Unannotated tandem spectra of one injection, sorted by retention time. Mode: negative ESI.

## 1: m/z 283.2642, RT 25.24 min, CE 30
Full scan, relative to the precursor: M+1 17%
[283.1828,7], [283.1983,5], [283.2643,999], [283.3297,6], [283.3464,7]

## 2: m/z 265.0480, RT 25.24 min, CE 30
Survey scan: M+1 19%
[53.3696,100], [54.3224,104], [56.4049,135], [74.3181,100], [98.6643,94], [121.0294,999], [163.5901,102], [238.6424,106], [256.8900,92]

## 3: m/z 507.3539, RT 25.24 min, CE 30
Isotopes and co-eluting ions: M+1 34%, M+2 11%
[59.0138,999], [64.0567,214], [116.9735,224], [430.2473,197], [473.2759,197], [481.9824,203]

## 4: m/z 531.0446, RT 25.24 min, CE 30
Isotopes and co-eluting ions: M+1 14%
[121.0295,515], [141.0174,533], [142.0196,237], [203.0332,999], [332.0732,252], [408.7231,302]

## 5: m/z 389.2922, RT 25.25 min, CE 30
[59.0138,999], [143.9910,66]

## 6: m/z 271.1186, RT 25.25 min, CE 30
[52.3842,994], [65.2866,999], [68.2688,818], [148.4560,818], [171.1055,924], [259.4339,814]

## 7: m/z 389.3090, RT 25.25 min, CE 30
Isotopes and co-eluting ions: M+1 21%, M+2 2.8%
[59.0140,999], [143.9914,69]

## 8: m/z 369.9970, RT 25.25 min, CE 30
[59.0138,999], [61.9886,462], [65.9257,209], [141.0170,477], [167.8240,190], [206.0082,221], [227.9754,285], [287.9917,194], [334.3016,188], [361.2455,181]

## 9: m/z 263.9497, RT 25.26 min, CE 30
[81.1100,999], [92.8819,847], [121.7913,809], [125.5568,776], [129.3536,844], [161.9174,805]

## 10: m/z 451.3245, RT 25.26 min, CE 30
[61.9882,157], [121.0295,999], [146.9664,176], [202.9468,95], [206.0097,128]

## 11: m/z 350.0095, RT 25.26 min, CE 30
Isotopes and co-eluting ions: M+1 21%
[59.0138,715], [110.1573,180], [121.0295,999], [127.5584,198], [142.7216,164], [316.0309,196]

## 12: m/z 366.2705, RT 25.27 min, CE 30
[59.0138,152], [61.9885,138], [63.9637,130], [108.9892,121], [118.1386,117], [119.9471,551], [121.0294,999], [203.0326,570], [284.2667,705]

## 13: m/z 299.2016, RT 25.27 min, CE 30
[59.0138,472], [121.0313,190], [198.2511,203], [217.0044,623], [299.2015,999]

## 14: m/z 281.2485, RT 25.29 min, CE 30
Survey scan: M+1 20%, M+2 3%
[116.9723,79], [281.2485,999]

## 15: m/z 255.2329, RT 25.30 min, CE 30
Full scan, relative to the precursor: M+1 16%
[255.1619,7], [255.2329,999], [255.2869,5], [255.3034,7]

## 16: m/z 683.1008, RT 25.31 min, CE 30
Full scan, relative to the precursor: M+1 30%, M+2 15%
[97.5477,820], [111.1488,722], [124.1580,823], [196.3673,999], [515.3696,847]

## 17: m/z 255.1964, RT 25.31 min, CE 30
[255.1631,7], [255.2035,31], [255.2328,999]

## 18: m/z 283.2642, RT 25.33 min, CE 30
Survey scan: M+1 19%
[118.9700,6], [119.9468,5], [283.2642,999]

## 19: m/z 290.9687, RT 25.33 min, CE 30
[59.0139,228], [61.9883,999], [71.9478,59], [127.0017,163], [141.0172,120], [160.8502,61], [188.1145,65], [210.9604,61]

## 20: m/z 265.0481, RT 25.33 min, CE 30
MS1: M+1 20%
[54.9841,93], [89.9600,99], [120.0799,93], [121.0294,999]

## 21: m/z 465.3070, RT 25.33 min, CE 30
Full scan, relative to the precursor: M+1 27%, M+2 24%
[59.0138,999], [130.0520,121], [266.8283,133], [405.2869,344]

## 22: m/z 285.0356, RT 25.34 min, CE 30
[59.0138,145], [121.0294,999], [141.0167,76], [203.0327,304]

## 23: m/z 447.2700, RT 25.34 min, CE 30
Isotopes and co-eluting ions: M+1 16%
[117.9065,235], [118.9697,397], [119.9468,420], [141.0169,368], [283.2643,999], [299.9491,249], [365.2677,932], [410.2626,209]

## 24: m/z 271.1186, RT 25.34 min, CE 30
[50.4487,999], [88.2319,895], [98.8161,905]

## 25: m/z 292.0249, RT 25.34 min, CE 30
[51.9860,327], [59.0138,832], [61.9883,838], [193.1596,448], [248.2028,999]

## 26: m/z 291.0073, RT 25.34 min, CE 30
[59.0139,114], [61.9883,999], [72.0402,49], [127.0011,155], [283.1505,55]

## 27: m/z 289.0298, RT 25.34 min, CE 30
[59.0138,999], [60.0172,95], [61.9883,47], [204.9741,83], [228.9757,130], [229.9800,34]

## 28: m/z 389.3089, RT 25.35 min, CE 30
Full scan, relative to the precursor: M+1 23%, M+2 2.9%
[59.0140,999], [143.9914,64]

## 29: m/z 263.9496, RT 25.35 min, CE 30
[56.5297,894], [56.6348,874], [59.0138,999], [87.6625,768], [87.9288,803], [112.5456,959], [140.6684,711], [230.2946,968]

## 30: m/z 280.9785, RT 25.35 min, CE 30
[100.8559,201], [116.9724,999]

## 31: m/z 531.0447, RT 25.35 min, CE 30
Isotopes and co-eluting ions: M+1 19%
[121.0296,502], [141.0176,501], [201.9482,263], [203.0321,999]

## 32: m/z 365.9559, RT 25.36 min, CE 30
[52.9491,51], [59.0138,93], [119.9466,237], [124.9593,45], [143.9916,75], [170.8376,46], [176.0354,50], [283.2644,999], [284.2682,194], [326.9901,47]

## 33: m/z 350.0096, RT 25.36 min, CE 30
[59.0139,517], [84.5682,176], [99.2209,196], [112.3030,201], [121.0294,999], [164.5052,168], [169.6796,187], [266.2997,159], [271.6220,172]

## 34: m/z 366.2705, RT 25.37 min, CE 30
[52.0341,128], [119.9474,524], [121.0297,999], [203.0334,348], [217.1868,122], [284.2676,610], [314.9677,152]

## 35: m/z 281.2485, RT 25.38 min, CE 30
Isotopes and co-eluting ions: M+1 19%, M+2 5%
[116.9724,77], [281.2486,999]

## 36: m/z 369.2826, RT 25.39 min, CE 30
[59.0139,558], [61.9884,405], [99.0091,414], [119.9465,327], [141.0173,410], [146.9655,413], [165.8849,228], [235.9813,208], [287.9982,221], [369.2830,999]

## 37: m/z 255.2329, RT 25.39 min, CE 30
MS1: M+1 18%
[173.0816,5], [255.2329,999]

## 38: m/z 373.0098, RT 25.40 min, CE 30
[59.0139,271], [61.9881,999], [70.1035,159], [100.9752,207], [127.0012,497], [141.0171,370], [143.9911,210]

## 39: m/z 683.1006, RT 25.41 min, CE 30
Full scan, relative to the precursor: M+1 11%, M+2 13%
[116.9526,860], [378.4377,998], [515.7495,943], [520.4460,999]

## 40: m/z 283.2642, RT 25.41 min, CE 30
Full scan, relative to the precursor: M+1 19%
[118.9696,5], [283.2642,999]

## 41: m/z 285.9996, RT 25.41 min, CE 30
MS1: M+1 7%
[59.0137,999], [121.0292,288], [122.0328,272], [225.9787,272]

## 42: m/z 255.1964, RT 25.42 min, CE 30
[178.0394,999]

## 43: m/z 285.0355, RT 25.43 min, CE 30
[59.0137,218], [121.0294,999], [141.0170,48], [203.0324,301], [236.7497,41]

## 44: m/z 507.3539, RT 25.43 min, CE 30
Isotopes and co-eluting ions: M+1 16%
[55.0140,230], [59.0139,999], [116.9722,238], [146.9652,223]

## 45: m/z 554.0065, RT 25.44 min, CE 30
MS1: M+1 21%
[61.9886,192], [135.9083,164], [143.9913,999], [171.1016,199]

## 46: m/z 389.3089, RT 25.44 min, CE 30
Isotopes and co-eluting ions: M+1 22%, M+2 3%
[59.0139,999], [143.9913,68]

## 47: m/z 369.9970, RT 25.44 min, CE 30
[59.0138,999], [61.9883,607], [97.9738,167], [141.0171,406], [206.0066,190], [337.0844,181]

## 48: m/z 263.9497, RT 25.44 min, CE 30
[121.0939,849], [124.8993,842], [132.1492,807], [189.9314,994], [189.9555,999], [232.0837,922]

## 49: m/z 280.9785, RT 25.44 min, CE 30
[60.4408,186], [62.4481,207], [101.1843,199], [116.9727,999]

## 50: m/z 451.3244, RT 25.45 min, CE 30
[50.0709,95], [61.9885,197], [121.0293,999], [141.0169,143], [143.9908,83], [146.9663,178], [186.7799,74], [206.0086,112]

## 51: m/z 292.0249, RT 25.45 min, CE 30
[59.0140,984], [61.9885,999], [153.2014,345], [158.8888,258], [248.2004,572], [263.1193,254]

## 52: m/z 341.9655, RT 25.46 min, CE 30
[72.6082,208], [74.7799,212], [79.2548,246], [84.6047,229], [103.0388,216], [112.9859,999], [119.9464,400], [170.7810,215]

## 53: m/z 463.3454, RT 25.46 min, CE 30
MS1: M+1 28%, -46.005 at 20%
[59.0137,287], [73.0297,111], [167.2161,116], [283.2642,999]

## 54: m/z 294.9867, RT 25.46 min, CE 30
[95.8965,999], [232.9909,951]

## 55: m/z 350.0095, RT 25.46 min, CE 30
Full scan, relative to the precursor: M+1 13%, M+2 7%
[59.0138,515], [61.9883,182], [121.0294,999], [146.9658,81], [230.1193,30], [265.1483,48]

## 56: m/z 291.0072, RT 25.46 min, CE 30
[59.0139,197], [61.9882,999], [78.0133,53], [127.0015,231], [141.0170,83], [156.0658,55]

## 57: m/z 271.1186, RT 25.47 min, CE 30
[53.2742,879], [58.2387,957], [60.6790,844], [62.0781,934], [79.2566,840], [169.4584,999], [215.3656,908]

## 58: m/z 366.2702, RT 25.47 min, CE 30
[52.9421,138], [61.9883,195], [119.9465,674], [121.0294,999], [141.0179,156], [173.8835,137], [203.0331,533], [284.2691,738]

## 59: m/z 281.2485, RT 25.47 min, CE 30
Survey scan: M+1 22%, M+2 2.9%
[116.9723,74], [281.2486,999]

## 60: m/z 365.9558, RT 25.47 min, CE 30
[59.0138,110], [61.0662,48], [119.9465,297], [283.2643,999], [283.3013,84], [284.2679,189]

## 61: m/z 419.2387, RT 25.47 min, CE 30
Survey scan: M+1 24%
[59.0139,523], [99.0469,391], [224.7699,435], [228.8651,380], [255.2332,999], [337.2360,781]

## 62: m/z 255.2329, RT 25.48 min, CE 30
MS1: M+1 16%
[255.1620,7], [255.2044,27], [255.2329,999], [255.3033,7]

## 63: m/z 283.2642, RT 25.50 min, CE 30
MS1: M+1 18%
[283.2642,999], [283.3298,6], [283.3465,7]

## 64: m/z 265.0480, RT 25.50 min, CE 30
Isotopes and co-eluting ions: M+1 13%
[110.8466,89], [121.0294,999], [211.0123,92]

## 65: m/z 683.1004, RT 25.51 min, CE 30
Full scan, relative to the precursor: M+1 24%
[353.3179,922], [587.0962,999]

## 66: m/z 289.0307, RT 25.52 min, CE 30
[59.0138,999], [60.0172,85], [61.9880,42], [115.0597,32], [186.9635,49], [204.9746,88], [228.9748,134]

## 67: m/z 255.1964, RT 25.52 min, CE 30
[255.2329,999]

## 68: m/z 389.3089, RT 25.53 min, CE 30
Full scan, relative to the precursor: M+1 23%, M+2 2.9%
[59.0139,999], [61.9883,31], [143.9913,72]

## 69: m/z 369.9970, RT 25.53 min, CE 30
[59.0138,999], [61.9885,366], [67.8940,167], [74.9429,181], [141.0166,350], [196.0378,186], [287.9955,310]

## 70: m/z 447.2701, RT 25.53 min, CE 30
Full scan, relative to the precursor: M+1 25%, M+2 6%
[56.9222,226], [59.0140,289], [118.9693,341], [119.9477,345], [123.9851,263], [141.0167,485], [230.0768,210], [283.2653,999], [365.2691,756], [438.4248,258]

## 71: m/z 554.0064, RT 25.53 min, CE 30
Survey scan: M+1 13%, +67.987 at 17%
[61.9884,163], [143.9913,999], [180.1590,158], [383.6646,181]

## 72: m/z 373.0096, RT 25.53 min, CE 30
[59.0138,335], [61.9883,999], [78.9931,216], [92.1109,202], [127.0018,427], [141.0170,363], [143.9915,404], [171.9146,217], [345.4294,204]

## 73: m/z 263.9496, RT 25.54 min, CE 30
[63.9621,925], [229.7071,999]

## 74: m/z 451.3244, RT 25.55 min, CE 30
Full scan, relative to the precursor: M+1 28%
[61.9883,226], [119.9474,90], [121.0294,999], [143.9921,150]

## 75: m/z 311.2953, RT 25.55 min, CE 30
[55.0203,187], [61.9882,284], [79.9908,200], [83.0248,290], [93.1283,242], [220.1740,206], [223.2074,733], [267.1950,357], [311.2975,999]

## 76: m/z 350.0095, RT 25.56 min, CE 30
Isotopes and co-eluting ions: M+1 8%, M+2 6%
[59.0139,491], [61.9886,245], [121.0296,999], [258.7116,170], [264.2513,162]

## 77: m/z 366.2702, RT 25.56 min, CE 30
[61.9886,172], [66.9189,141], [91.9622,129], [119.9467,622], [121.0293,999], [141.0181,134], [190.0874,119], [203.0329,487], [284.2679,599], [366.2719,197]

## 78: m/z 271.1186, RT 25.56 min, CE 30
[62.3401,849], [63.7245,897], [68.7494,873], [98.5940,809], [100.3048,971], [111.3725,974], [141.1524,800], [153.2857,999], [153.3009,844], [177.3723,960]

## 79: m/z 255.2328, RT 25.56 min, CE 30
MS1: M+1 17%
[255.1628,5], [255.2047,27], [255.2329,999], [255.3036,7]

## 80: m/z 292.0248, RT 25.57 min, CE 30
[59.0139,876], [61.9884,999], [67.0806,276], [126.8284,300], [157.1554,301], [193.1599,405], [238.0000,299], [248.2025,938]

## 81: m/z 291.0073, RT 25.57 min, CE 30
[59.0140,165], [61.9882,999], [66.0187,53], [118.9220,57], [127.0016,171], [141.0178,71]

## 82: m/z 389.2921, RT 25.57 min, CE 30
[59.0138,999], [61.9884,32], [143.9915,71]

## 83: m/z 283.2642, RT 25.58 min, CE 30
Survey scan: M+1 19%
[118.9692,5], [283.2642,999]

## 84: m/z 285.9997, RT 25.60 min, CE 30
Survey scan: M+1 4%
[59.0138,999], [105.1386,139], [112.0833,121], [122.0332,244]

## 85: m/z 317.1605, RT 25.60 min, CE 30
[59.0139,999], [68.9682,233], [146.9659,333], [168.9063,270], [231.1947,232], [234.9736,325], [235.9730,436]

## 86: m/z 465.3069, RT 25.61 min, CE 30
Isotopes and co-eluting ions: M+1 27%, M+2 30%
[59.0139,999], [213.1863,123], [236.9026,121], [333.6632,124], [405.2886,337]

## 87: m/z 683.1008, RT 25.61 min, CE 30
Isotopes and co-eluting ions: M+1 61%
[72.6311,649], [76.5382,729], [100.8700,647], [111.3598,734], [111.5634,999]

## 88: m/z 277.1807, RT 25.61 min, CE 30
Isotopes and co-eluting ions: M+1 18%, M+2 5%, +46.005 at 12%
[202.0324,134], [277.1812,999]

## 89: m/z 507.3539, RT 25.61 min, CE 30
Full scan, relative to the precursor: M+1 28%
[57.4395,218], [59.0139,999], [64.2818,214], [64.4131,260], [76.5336,218], [178.9892,279], [252.9805,216]

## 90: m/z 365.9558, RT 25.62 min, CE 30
[59.0138,130], [112.0327,64], [119.9472,276], [206.0930,55], [283.2640,999], [284.2689,212]

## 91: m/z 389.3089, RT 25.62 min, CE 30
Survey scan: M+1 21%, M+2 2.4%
[59.0139,999], [61.9883,32], [143.9914,82]

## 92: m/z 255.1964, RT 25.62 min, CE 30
[255.1636,7], [255.2328,999]

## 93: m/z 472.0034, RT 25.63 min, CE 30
[61.9885,353], [143.9914,999], [409.1960,118], [448.3757,118]

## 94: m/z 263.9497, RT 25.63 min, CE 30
[67.0141,932], [78.0957,912], [84.1800,959], [116.3643,892], [129.3989,999], [168.1969,884], [185.3530,959]

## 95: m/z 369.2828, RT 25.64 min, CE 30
[59.0139,645], [61.9882,422], [99.0090,231], [118.1582,211], [141.0171,259], [146.8560,186], [315.8277,204], [369.2835,999]

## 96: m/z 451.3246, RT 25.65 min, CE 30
[55.9848,87], [61.9882,158], [121.0294,999], [141.0163,108], [146.9657,166]

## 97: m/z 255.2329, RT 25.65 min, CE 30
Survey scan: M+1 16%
[255.1622,6], [255.2044,29], [255.2329,999], [255.2869,5], [255.3033,6]

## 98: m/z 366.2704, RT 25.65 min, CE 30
[61.9882,145], [67.8870,157], [116.9725,146], [119.9467,756], [121.0290,999], [193.8957,140], [203.0328,655], [283.2639,153], [284.2690,619], [308.9690,151]

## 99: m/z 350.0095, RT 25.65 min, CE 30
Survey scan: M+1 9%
[59.0139,476], [60.6415,169], [90.6168,170], [93.1415,162], [96.2405,202], [121.0298,999], [130.3788,180], [256.8261,204], [270.4650,188]

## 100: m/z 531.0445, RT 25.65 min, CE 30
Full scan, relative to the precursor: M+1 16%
[69.0460,254], [70.8874,206], [121.0294,424], [141.0171,484], [203.0333,999], [274.1616,220], [483.9616,232]

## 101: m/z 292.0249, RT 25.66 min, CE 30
[59.0139,693], [61.9883,999], [125.8515,258], [170.0313,240], [193.1588,502], [216.8666,249], [248.2044,899]

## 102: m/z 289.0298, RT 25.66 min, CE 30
[59.0138,999], [59.0702,32], [60.0172,159], [61.9885,62], [204.9757,72], [228.9758,170], [229.9815,70]

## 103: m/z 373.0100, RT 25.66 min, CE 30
[59.0141,420], [61.9885,999], [127.0016,693], [132.0148,246], [141.0169,545], [143.9917,313], [200.8634,225]

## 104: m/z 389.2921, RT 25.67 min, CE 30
[59.0138,999], [61.9883,30], [143.9911,64]

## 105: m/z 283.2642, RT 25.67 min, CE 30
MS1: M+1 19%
[118.9695,6], [283.2643,999]

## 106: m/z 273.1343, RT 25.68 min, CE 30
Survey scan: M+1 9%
[61.2245,706], [106.8199,797], [123.3286,640], [273.1366,999]

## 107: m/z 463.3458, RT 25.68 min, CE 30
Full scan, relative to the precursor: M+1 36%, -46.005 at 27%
[59.0140,301], [80.1528,124], [121.3822,120], [134.6724,123], [165.3669,141], [181.3258,127], [199.6426,140], [217.0042,215], [237.3062,131], [283.2638,999]

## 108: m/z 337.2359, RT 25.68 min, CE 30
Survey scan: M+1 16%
[59.0141,103], [255.2330,999], [319.1284,82]

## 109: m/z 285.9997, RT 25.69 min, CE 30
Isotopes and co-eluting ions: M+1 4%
[59.0137,999], [122.0329,272], [204.0344,115], [225.9790,168]

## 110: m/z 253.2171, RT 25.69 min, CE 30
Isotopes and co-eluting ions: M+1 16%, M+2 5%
[170.0233,93], [253.2180,999]

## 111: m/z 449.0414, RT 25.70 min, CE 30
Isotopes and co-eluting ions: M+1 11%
[101.1000,105], [121.0297,339], [141.0171,295], [203.0326,999], [300.8438,105]

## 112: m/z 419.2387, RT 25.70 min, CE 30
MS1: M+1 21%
[59.0139,918], [141.0172,674], [255.2331,999], [337.2362,561]

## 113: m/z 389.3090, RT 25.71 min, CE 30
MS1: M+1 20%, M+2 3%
[59.0139,999], [61.9883,30], [143.9914,78]

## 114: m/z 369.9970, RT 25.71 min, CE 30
[57.0430,163], [59.0138,999], [61.9883,432], [69.0502,174], [141.0168,360], [287.9948,343]

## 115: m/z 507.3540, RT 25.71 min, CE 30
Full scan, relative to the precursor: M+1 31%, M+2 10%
[59.0138,999], [89.0420,255], [148.9331,243], [178.9881,244], [190.8499,293], [207.0730,240], [447.3270,353]

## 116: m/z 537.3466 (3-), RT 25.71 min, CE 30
[384.0369,695], [477.3311,999], [598.4913,850], [685.0820,787], [1119.4176,783]

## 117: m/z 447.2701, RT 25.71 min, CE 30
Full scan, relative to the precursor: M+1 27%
[59.0140,320], [118.9695,354], [119.9472,337], [141.0171,427], [182.0453,232], [261.7929,253], [283.2657,966], [359.3129,266], [365.2674,999]

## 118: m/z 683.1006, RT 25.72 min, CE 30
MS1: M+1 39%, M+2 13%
[95.8538,999], [179.8680,841], [199.6657,933]

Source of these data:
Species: Caenorhabditis elegans
MS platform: Thermo Orbitrap ID-X Tribrid
Medium: NGM plates with OP50, 51 mM NaCl
Genotype: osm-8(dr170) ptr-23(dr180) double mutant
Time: day 1 adult
Method: negative mode lipidomics, C18
Material: whole worms (day 1 adults)
This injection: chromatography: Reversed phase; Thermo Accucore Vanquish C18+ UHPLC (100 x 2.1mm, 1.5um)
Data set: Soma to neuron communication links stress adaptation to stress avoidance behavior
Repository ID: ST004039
